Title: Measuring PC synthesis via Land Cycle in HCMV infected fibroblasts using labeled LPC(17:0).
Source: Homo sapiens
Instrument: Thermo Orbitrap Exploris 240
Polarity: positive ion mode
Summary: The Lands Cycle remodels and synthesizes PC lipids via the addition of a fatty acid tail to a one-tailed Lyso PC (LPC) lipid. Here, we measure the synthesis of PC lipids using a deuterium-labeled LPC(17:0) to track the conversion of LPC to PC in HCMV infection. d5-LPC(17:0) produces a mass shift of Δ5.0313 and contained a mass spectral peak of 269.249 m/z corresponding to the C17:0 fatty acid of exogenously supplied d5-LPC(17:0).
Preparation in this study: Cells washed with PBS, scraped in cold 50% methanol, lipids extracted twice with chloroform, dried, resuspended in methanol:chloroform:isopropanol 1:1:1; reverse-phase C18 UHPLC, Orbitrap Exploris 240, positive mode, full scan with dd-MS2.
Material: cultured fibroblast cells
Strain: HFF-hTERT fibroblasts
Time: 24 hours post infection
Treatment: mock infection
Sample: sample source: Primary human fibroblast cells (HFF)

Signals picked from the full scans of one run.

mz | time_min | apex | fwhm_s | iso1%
1201.6991 | 6.01 | 2.1e5 | 6 | 73
1176.2023 | 6.01 | 2.0e5 | 4 | 41
1219.7118 | 6.01 | 1.4e5 | 5 | 66
1184.6886 | 6.01 | 1.2e5 | 3 | -
700.5725 | 6.01 | 1.2e5 | 4 | -
752.5105 | 6.01 | 1.2e5 | 9 | -
1165.2116 | 6.01 | 9.4e4 | 3 | 102
1186.6927 | 6.01 | 9.1e4 | 3 | 152
1172.7422 | 6.01 | 7.5e4 | 5 | -
474.3789 | 6.01 | 7.0e4 | 22 | -
824.5287 | 6.02 | 1.2e5 | 4 | 51
829.4838 | 6.02 | 1.1e5 | 5 | -
510.3895 | 6.02 | 7.1e4 | 4 | -
469.2196 | 6.02 | 6.5e4 | 33 | -
853.7087 | 6.03 | 2.8e5 | 4 | 40
319.2631 | 6.03 | 2.4e5 | 3 | -
1019.7721 | 6.03 | 8.0e4 | 4 | 86
336.2897 | 6.03 | 7.0e4 | 5 | -
796.6309 | 6.03 | 6.9e4 | 3 | -
807.5019 | 6.03 | 6.6e4 | 3 | -
586.4525 | 6.03 | 6.6e4 | 21 | -
606.4493 | 6.04 | 7.7e5 | 8 | 39
884.5436 | 6.04 | 6.4e5 | 6 | 62
772.5486 | 6.04 | 3.7e5 | 37 | -
489.3129 | 6.04 | 2.4e5 | 16 | -
717.4914 | 6.04 | 1.9e5 | 3 | -
1018.6282 | 6.04 | 1.9e5 | 4 | 38
761.5523 | 6.04 | 1.6e5 | 9 | -
663.4790 | 6.04 | 1.5e5 | 8 | -
784.5491 | 6.04 | 1.5e5 | 37 | -
911.4812 | 6.04 | 1.1e5 | 6 | -
547.4717 | 6.04 | 1.1e5 | 4 | -
822.6221 | 6.04 | 7.6e4 | 8 | -
889.4989 | 6.05 | 3.1e5 | 6 | 65
996.6468 | 6.05 | 2.3e5 | 4 | 72
967.6324 | 6.05 | 1.8e5 | 5 | 55
792.5748 | 6.05 | 1.6e5 | 13 | 56
429.0887 | 6.05 | 1.3e5 | 6 | 46
393.3341 | 6.05 | 1.1e5 | 4 | -
1038.6574 | 6.05 | 7.5e4 | 4 | -
737.5518 | 6.05 | 6.4e4 | 10 | -
962.6768 | 6.06 | 1.3e5 | 6 | 70
488.3763 | 6.06 | 7.8e4 | 3 | -
306.2769 | 6.06 | 6.9e4 | 6 | -
863.4811 | 6.06 | 6.6e4 | 5 | -
868.5203 | 6.06 | 6.3e4 | 7 | -
268.2636 | 6.06 | 6.3e4 | 5 | -
397.4152 | 6.07 | 1.6e5 | 4 | -
329.2428 | 6.07 | 1.5e5 | 4 | -
391.2134 | 6.07 | 1.5e5 | 5 | -
323.2256 | 6.07 | 1.5e5 | 5 | -
975.7447 | 6.07 | 1.4e5 | 3 | 42
385.3467 | 6.07 | 1.1e5 | 6 | -
697.4661 | 6.07 | 1.0e5 | 3 | -
708.4898 | 6.07 | 8.4e4 | 4 | -
629.4790 | 6.07 | 8.3e4 | 3 | -
341.2361 | 6.07 | 7.5e4 | 5 | -
527.1878 | 6.07 | 6.5e4 | 4 | -
650.4755 | 6.08 | 8.8e5 | 8 | 40
675.6762 | 6.08 | 7.0e5 | 4 | 48
321.3152 | 6.08 | 6.5e5 | 5 | 25
760.5488 | 6.08 | 3.0e5 | 16 | -
303.3046 | 6.08 | 2.8e5 | 5 | 33
383.2834 | 6.08 | 1.7e5 | 5 | -
425.4466 | 6.08 | 1.5e5 | 6 | 33
841.4992 | 6.08 | 1.4e5 | 6 | 69
429.3725 | 6.08 | 1.0e5 | 4 | -
743.4832 | 6.08 | 9.7e4 | 6 | -
785.5527 | 6.08 | 9.2e4 | 10 | -
405.2999 | 6.08 | 8.7e4 | 18 | -
860.5434 | 6.08 | 8.6e4 | 4 | -
607.4966 | 6.08 | 8.5e4 | 3 | -
697.6581 | 6.08 | 7.5e4 | 3 | -
849.5068 | 6.08 | 7.2e4 | 4 | -
497.3816 | 6.08 | 7.0e4 | 29 | -
453.2248 | 6.08 | 6.9e4 | 17 | -
523.2993 | 6.09 | 3.3e5 | 6 | -
836.5434 | 6.09 | 2.5e5 | 7 | 55
911.7506 | 6.09 | 2.3e5 | 5 | 53
524.3028 | 6.09 | 1.9e5 | 4 | -
799.5674 | 6.09 | 1.7e5 | 27 | -
459.2006 | 6.09 | 1.4e5 | 6 | -
624.4198 | 6.09 | 1.3e5 | 5 | 61
282.2791 | 6.09 | 1.0e5 | 6 | -
878.7813 | 6.09 | 1.0e5 | 5 | 89
385.0920 | 6.09 | 6.4e4 | 8 | -
376.2977 | 6.09 | 6.4e4 | 6 | -
846.6211 | 6.09 | 6.3e4 | 20 | -
673.5279 | 6.10 | 5.8e5 | 7 | 41
778.5243 | 6.10 | 1.2e5 | 13 | 49
718.5368 | 6.10 | 1.1e5 | 11 | 58
695.5097 | 6.10 | 8.1e4 | 7 | -
590.4329 | 6.10 | 7.5e4 | 14 | -
886.5565 | 6.11 | 2.0e5 | 14 | 58
756.5168 | 6.11 | 1.5e5 | 25 | -
425.3391 | 6.11 | 1.0e5 | 6 | -
786.5281 | 6.11 | 8.5e4 | 16 | -
672.4583 | 6.11 | 7.6e4 | 7 | -
790.5953 | 6.12 | 4.1e5 | 9 | -
632.4650 | 6.12 | 2.1e5 | 9 | 55
931.7188 | 6.12 | 2.1e5 | 4 | 69
891.5134 | 6.12 | 1.2e5 | 10 | 47
901.6410 | 6.12 | 1.0e5 | 4 | -
674.5050 | 6.12 | 8.2e4 | 6 | -
913.4950 | 6.12 | 7.0e4 | 6 | -
660.4887 | 6.12 | 6.8e4 | 10 | -
850.5447 | 6.14 | 1.0e5 | 11 | 61
426.3660 | 6.14 | 9.3e4 | 8 | -
628.5511 | 6.15 | 8.8e5 | 6 | 39
719.5697 | 6.15 | 5.8e5 | 6 | 45
600.5198 | 6.15 | 5.4e5 | 6 | 40
579.4022 | 6.15 | 2.3e5 | 5 | 43
1022.6620 | 6.15 | 2.0e5 | 5 | 64
1189.7168 | 6.15 | 1.5e5 | 3 | 55
585.4836 | 6.15 | 1.4e5 | 6 | 31
817.5475 | 6.15 | 1.3e5 | 4 | 76
541.4463 | 6.15 | 1.2e5 | 7 | 39
1044.6440 | 6.15 | 1.1e5 | 5 | 62
640.5511 | 6.15 | 1.0e5 | 4 | 34
784.5236 | 6.15 | 9.9e4 | 13 | -
631.4157 | 6.15 | 9.9e4 | 6 | -
492.3908 | 6.15 | 8.5e4 | 6 | -
1167.7352 | 6.16 | 2.1e5 | 3 | 59
791.5990 | 6.16 | 1.9e5 | 9 | 28
1243.7524 | 6.16 | 1.7e5 | 4 | 51
350.3416 | 6.16 | 1.4e5 | 6 | -
311.2581 | 6.16 | 1.2e5 | 6 | -
1265.7340 | 6.16 | 1.2e5 | 4 | 121
969.7920 | 6.16 | 1.0e5 | 5 | 73
362.3054 | 6.16 | 1.0e5 | 4 | -
839.4810 | 6.16 | 9.5e4 | 6 | 57
874.5447 | 6.16 | 8.8e4 | 8 | 72
741.5520 | 6.16 | 8.0e4 | 6 | -
848.6369 | 6.16 | 7.8e4 | 6 | -
901.5431 | 6.16 | 7.4e4 | 3 | -
793.4992 | 6.16 | 7.1e4 | 17 | -
769.4989 | 6.17 | 4.6e5 | 6 | 43
764.5442 | 6.17 | 3.7e5 | 6 | 52
812.5448 | 6.17 | 3.7e5 | 6 | 46
425.3626 | 6.17 | 3.0e5 | 7 | -
661.5279 | 6.17 | 2.9e5 | 6 | 42
817.4991 | 6.17 | 2.5e5 | 6 | 53
747.5136 | 6.17 | 2.1e5 | 6 | 55
381.1674 | 6.17 | 1.8e5 | 97 | -
490.3162 | 6.17 | 1.3e5 | 17 | -
508.4721 | 6.17 | 9.7e4 | 4 | -
355.0699 | 6.18 | 4.9e5 | 6 | 23
791.4810 | 6.18 | 2.1e5 | 5 | 52
834.5935 | 6.18 | 1.3e5 | 5 | -
285.0096 | 6.18 | 1.1e5 | 6 | -
856.5753 | 6.18 | 9.7e4 | 4 | -
371.1013 | 6.19 | 7.9e5 | 6 | 28
698.4737 | 6.19 | 1.3e5 | 11 | 59
879.4999 | 6.19 | 7.1e4 | 8 | -
887.6932 | 6.20 | 2.1e5 | 4 | 48
786.5641 | 6.20 | 1.5e5 | 30 | -
729.5066 | 6.20 | 9.6e4 | 6 | -
268.9784 | 6.20 | 8.6e4 | 6 | -
1027.8343 | 6.20 | 7.0e4 | 4 | -
1010.6620 | 6.21 | 1.6e5 | 4 | 57
1032.6446 | 6.21 | 1.2e5 | 4 | 48
278.2454 | 6.21 | 6.6e4 | 23 | -
750.5646 | 6.22 | 8.6e5 | 11 | 37
1244.7840 | 6.22 | 5.5e5 | 3 | 70
441.2976 | 6.22 | 4.2e5 | 19 | -
691.5384 | 6.22 | 1.8e5 | 6 | 41
688.4915 | 6.22 | 1.7e5 | 14 | 38
934.6401 | 6.22 | 1.7e5 | 4 | 65
862.5598 | 6.22 | 1.3e5 | 9 | 79
708.5178 | 6.22 | 7.1e4 | 11 | -
620.4650 | 6.22 | 6.3e4 | 8 | -
1293.7476 | 6.23 | 1.5e5 | 3 | 78
1275.7372 | 6.23 | 1.4e5 | 3 | 62
922.6532 | 6.24 | 1.3e5 | 6 | 80
779.5962 | 6.24 | 1.0e5 | 15 | 39
927.4650 | 6.24 | 7.3e4 | 6 | -
385.2739 | 6.25 | 2.6e5 | 6 | 37
506.4203 | 6.25 | 2.0e5 | 16 | 38
850.2510 | 6.25 | 1.3e5 | 4 | 80
933.4831 | 6.25 | 1.3e5 | 6 | 54
679.5981 | 6.25 | 1.3e5 | 8 | 54
859.4816 | 6.25 | 1.2e5 | 6 | -
573.4896 | 6.25 | 9.2e4 | 8 | -
524.4439 | 6.25 | 9.1e4 | 5 | -
864.5618 | 6.25 | 7.4e4 | 8 | -
492.4266 | 6.25 | 6.9e4 | 21 | -
684.4961 | 6.25 | 6.4e4 | 7 | -
1384.8324 | 6.25 | 6.4e4 | 3 | 99
463.3781 | 6.25 | 6.3e4 | 6 | -
821.5328 | 6.26 | 6.3e5 | 6 | 60
865.4968 | 6.26 | 5.1e5 | 6 | 50
226.2529 | 6.26 | 5.1e5 | 4 | 15
549.4877 | 6.26 | 3.5e5 | 6 | 37
826.5439 | 6.26 | 3.1e5 | 5 | 55
814.5588 | 6.26 | 2.9e5 | 11 | -
665.4947 | 6.26 | 2.9e5 | 9 | 29
425.4102 | 6.26 | 1.1e5 | 4 | -
853.4815 | 6.26 | 9.0e4 | 5 | -
660.4605 | 6.26 | 9.0e4 | 6 | -
831.4991 | 6.27 | 3.0e5 | 6 | 47
507.3655 | 6.27 | 2.8e5 | 14 | 39
1040.6728 | 6.28 | 8.9e5 | 4 | 60
566.4545 | 6.28 | 2.7e5 | 10 | 37
773.5295 | 6.28 | 2.2e5 | 6 | 50
843.6668 | 6.28 | 2.1e5 | 4 | 60
809.5174 | 6.28 | 2.0e5 | 5 | 30
337.2738 | 6.28 | 1.2e5 | 7 | -
546.4178 | 6.28 | 6.9e4 | 4 | -
823.5676 | 6.28 | 6.4e4 | 16 | -
664.4914 | 6.29 | 8.1e5 | 8 | -
722.5333 | 6.29 | 4.9e5 | 11 | -
1062.6547 | 6.29 | 4.8e5 | 4 | 63
795.5147 | 6.29 | 4.0e5 | 7 | 55
521.4393 | 6.29 | 2.9e5 | 18 | -
721.5856 | 6.29 | 1.9e5 | 6 | 57
687.5435 | 6.29 | 1.3e5 | 8 | -
442.3012 | 6.29 | 1.2e5 | 17 | -
888.5675 | 6.29 | 1.1e5 | 6 | -
739.5355 | 6.29 | 9.4e4 | 9 | -
820.5177 | 6.29 | 6.9e4 | 9 | -
717.5541 | 6.30 | 7.1e5 | 8 | 41
1181.7511 | 6.30 | 7.0e5 | 4 | 64
790.5595 | 6.30 | 4.5e5 | 8 | 53
1203.7332 | 6.30 | 3.8e5 | 4 | 68
566.4181 | 6.30 | 2.2e5 | 5 | 38
504.4165 | 6.30 | 6.8e4 | 9 | -
860.6083 | 6.30 | 6.7e4 | 4 | -
1225.7162 | 6.30 | 6.5e4 | 3 | 79
893.5186 | 6.30 | 6.3e4 | 3 | -
421.3217 | 6.30 | 6.3e4 | 14 | -
803.5225 | 6.31 | 2.6e5 | 9 | 59
783.5139 | 6.31 | 1.6e5 | 7 | -
544.4571 | 6.31 | 9.2e4 | 13 | -
873.4821 | 6.32 | 1.1e5 | 4 | -
720.5530 | 6.32 | 7.2e4 | 11 | -
745.5002 | 6.32 | 7.0e4 | 4 | -
426.3425 | 6.32 | 6.8e4 | 5 | -
823.6017 | 6.33 | 1.3e5 | 6 | 45
815.5623 | 6.33 | 1.3e5 | 11 | -
719.5072 | 6.33 | 1.3e5 | 4 | -
412.3059 | 6.33 | 1.2e5 | 4 | -
947.4848 | 6.33 | 1.0e5 | 5 | -
755.5224 | 6.33 | 8.5e4 | 11 | -
524.4053 | 6.33 | 7.5e4 | 4 | -
502.4102 | 6.35 | 8.8e5 | 15 | 34
835.5333 | 6.35 | 7.9e5 | 6 | 52
520.4360 | 6.35 | 7.8e5 | 18 | -
840.5719 | 6.35 | 6.3e5 | 13 | 42
900.5600 | 6.35 | 5.7e5 | 6 | 50
879.4971 | 6.35 | 3.9e5 | 7 | 66
721.6451 | 6.35 | 3.8e5 | 9 | 60
905.5158 | 6.35 | 3.4e5 | 5 | 53
845.5268 | 6.35 | 3.3e5 | 13 | 55
724.4893 | 6.35 | 2.2e5 | 14 | 53
778.5593 | 6.35 | 1.6e5 | 6 | 43
660.4952 | 6.35 | 1.5e5 | 9 | -
823.5416 | 6.35 | 1.4e5 | 9 | 46
1251.7548 | 6.35 | 1.4e5 | 5 | 93
936.6534 | 6.35 | 1.3e5 | 6 | 57
425.3390 | 6.35 | 1.3e5 | 6 | -
760.5841 | 6.35 | 9.4e4 | 20 | -
927.4977 | 6.35 | 9.0e4 | 9 | -
868.5147 | 6.35 | 7.4e4 | 10 | -
531.4620 | 6.35 | 7.3e4 | 11 | -
471.2141 | 6.35 | 7.2e4 | 36 | -
941.4678 | 6.35 | 7.2e4 | 6 | -
399.3471 | 6.35 | 6.7e4 | 3 | -
663.5433 | 6.35 | 6.7e4 | 4 | -
713.4942 | 6.35 | 6.7e4 | 8 | -
387.2893 | 6.35 | 6.7e4 | 5 | -
800.5798 | 6.36 | 7.3e5 | 26 | 54
799.6407 | 6.36 | 2.9e5 | 3 | 42
592.4703 | 6.36 | 2.9e5 | 9 | 32
341.2686 | 6.36 | 2.5e5 | 13 | 29
903.4972 | 6.36 | 2.1e5 | 6 | 66
268.2998 | 6.36 | 2.0e5 | 13 | -
765.5124 | 6.36 | 1.9e5 | 6 | 39
623.5033 | 6.36 | 1.8e5 | 4 | 57
572.4886 | 6.36 | 1.7e5 | 13 | -
698.2550 | 6.36 | 1.6e5 | 84 | -
850.6198 | 6.36 | 1.4e5 | 5 | -
1229.7722 | 6.36 | 1.4e5 | 4 | 79
787.5679 | 6.36 | 1.1e5 | 20 | -
636.4957 | 6.36 | 8.1e4 | 4 | -
701.5395 | 6.36 | 7.8e4 | 4 | -
848.6100 | 6.36 | 7.1e4 | 3 | -
810.5659 | 6.36 | 7.0e4 | 7 | -
592.4336 | 6.36 | 6.4e4 | 9 | -
864.5762 | 6.37 | 2.8e5 | 7 | 86
705.5541 | 6.37 | 2.5e5 | 5 | 35
582.2071 | 6.37 | 1.8e5 | 4 | -
869.5292 | 6.37 | 1.4e5 | 8 | 65
960.6537 | 6.37 | 1.0e5 | 4 | -
705.5166 | 6.37 | 9.4e4 | 12 | -
759.4957 | 6.37 | 9.0e4 | 6 | -
648.4965 | 6.37 | 8.6e4 | 16 | -
498.3997 | 6.37 | 6.3e4 | 25 | -
881.5146 | 6.38 | 8.2e5 | 5 | 49
599.5033 | 6.38 | 5.5e5 | 5 | 34
859.5313 | 6.38 | 4.6e5 | 5 | 53
587.5073 | 6.38 | 3.0e5 | 16 | 29
536.2195 | 6.38 | 2.8e5 | 4 | 33
1006.6668 | 6.38 | 2.7e5 | 4 | -
1114.6467 | 6.38 | 2.3e5 | 4 | 54
1125.7983 | 6.38 | 1.6e5 | 4 | 78
699.2559 | 6.38 | 1.3e5 | 84 | -
1068.6863 | 6.38 | 1.0e5 | 5 | -
490.2299 | 6.38 | 9.9e4 | 6 | -
897.4816 | 6.38 | 7.6e4 | 3 | -
762.2186 | 6.38 | 7.2e4 | 25 | -
251.1643 | 6.38 | 7.0e4 | 16 | -
440.3582 | 6.38 | 6.7e4 | 4 | -
1072.6567 | 6.39 | 4.8e5 | 4 | 55
608.4651 | 6.39 | 4.3e5 | 9 | 51
1090.6673 | 6.39 | 4.2e5 | 4 | 60
1041.7048 | 6.39 | 3.2e5 | 4 | 66
252.2685 | 6.39 | 2.0e5 | 4 | -
1062.6340 | 6.39 | 1.6e5 | 4 | 66
1071.6595 | 6.39 | 1.0e5 | 4 | -
1089.6707 | 6.39 | 9.8e4 | 4 | -
975.5776 | 6.39 | 8.8e4 | 3 | -
591.4594 | 6.39 | 7.9e4 | 8 | -
847.5417 | 6.39 | 7.8e4 | 9 | -
749.5292 | 6.40 | 3.8e5 | 4 | 45
395.3496 | 6.40 | 3.3e5 | 4 | 25
1108.6297 | 6.40 | 1.9e5 | 4 | 63
793.4974 | 6.40 | 1.8e5 | 4 | 45
520.5087 | 6.40 | 9.9e4 | 3 | -
691.5102 | 6.41 | 7.8e5 | 13 | -
771.5138 | 6.41 | 6.2e5 | 4 | 49
766.5599 | 6.41 | 4.9e5 | 4 | 44
399.1779 | 6.41 | 4.7e5 | 100 | -
816.5749 | 6.41 | 3.4e5 | 9 | -
313.2737 | 6.41 | 2.7e5 | 6 | -
373.3677 | 6.41 | 2.1e5 | 4 | 33
1007.6709 | 6.41 | 1.8e5 | 4 | -
433.3312 | 6.41 | 1.8e5 | 13 | -
850.6520 | 6.41 | 1.1e5 | 5 | -
1003.7764 | 6.41 | 1.0e5 | 3 | -
805.5370 | 6.41 | 7.9e4 | 8 | -
926.5751 | 6.42 | 9.0e5 | 6 | 53
878.6191 | 6.42 | 3.2e5 | 4 | 52
649.5192 | 6.42 | 2.0e5 | 6 | 35
212.2373 | 6.42 | 1.6e5 | 4 | -
563.5030 | 6.42 | 1.4e5 | 6 | -
746.5687 | 6.42 | 7.1e4 | 8 | -
931.5299 | 6.43 | 4.4e5 | 5 | 62
900.6018 | 6.43 | 2.2e5 | 4 | 57
830.6256 | 6.44 | 1.4e5 | 20 | -
425.3393 | 6.44 | 9.9e4 | 3 | -
636.4598 | 6.44 | 9.3e4 | 4 | -
876.6329 | 6.44 | 8.5e4 | 6 | -
265.2527 | 6.44 | 6.9e4 | 3 | -
434.3346 | 6.44 | 6.3e4 | 4 | -
768.4764 | 6.45 | 1.7e5 | 8 | -
534.4516 | 6.45 | 1.4e5 | 13 | -
764.5449 | 6.45 | 1.3e5 | 5 | -
991.4828 | 6.45 | 1.3e5 | 6 | -
953.5127 | 6.45 | 1.2e5 | 5 | 73
755.6149 | 6.45 | 1.2e5 | 4 | -
521.3667 | 6.45 | 8.7e4 | 11 | -
866.5861 | 6.45 | 8.2e4 | 8 | -
572.5247 | 6.45 | 6.7e4 | 4 | -
929.5126 | 6.46 | 8.9e5 | 5 | 54
923.4982 | 6.46 | 1.9e5 | 5 | 75
997.4999 | 6.46 | 1.7e5 | 6 | 55
933.5301 | 6.46 | 1.6e5 | 4 | -
385.3463 | 6.46 | 8.5e4 | 3 | -
951.5395 | 6.46 | 7.1e4 | 4 | -
634.4806 | 6.47 | 8.1e5 | 9 | 33
724.5446 | 6.47 | 7.2e5 | 7 | 23
986.6693 | 6.47 | 3.4e5 | 5 | 51
708.5547 | 6.47 | 2.7e5 | 6 | 32
738.5644 | 6.47 | 2.5e5 | 6 | 50
421.3653 | 6.47 | 2.2e5 | 5 | -
817.5783 | 6.47 | 2.1e5 | 13 | 40
773.5543 | 6.47 | 1.7e5 | 5 | -
416.4097 | 6.47 | 1.4e5 | 4 | -
399.3833 | 6.47 | 1.4e5 | 4 | -
578.4987 | 6.47 | 1.1e5 | 4 | -
489.4153 | 6.47 | 1.0e5 | 23 | -
752.5713 | 6.47 | 9.8e4 | 9 | -
761.5527 | 6.47 | 8.2e4 | 10 | -
786.6003 | 6.47 | 6.2e4 | 6 | -
734.4966 | 6.48 | 6.2e5 | 14 | -
753.5262 | 6.48 | 4.7e5 | 8 | -
876.6682 | 6.48 | 3.5e5 | 7 | 60
806.5554 | 6.48 | 2.9e5 | 12 | 46
736.5488 | 6.48 | 2.8e5 | 11 | 31
727.5561 | 6.48 | 1.5e5 | 5 | -
887.4995 | 6.48 | 1.2e5 | 6 | -
613.1820 | 6.48 | 9.1e4 | 36 | -
831.6302 | 6.48 | 8.3e4 | 12 | -
959.7500 | 6.49 | 1.6e5 | 4 | 71
400.1812 | 6.49 | 1.5e5 | 50 | -
550.3524 | 6.49 | 9.8e4 | 11 | -
273.0909 | 6.49 | 8.9e4 | 3 | -
537.1658 | 6.49 | 7.8e4 | 41 | -
778.4604 | 6.49 | 7.6e4 | 6 | -
819.5125 | 6.50 | 6.4e5 | 6 | 47
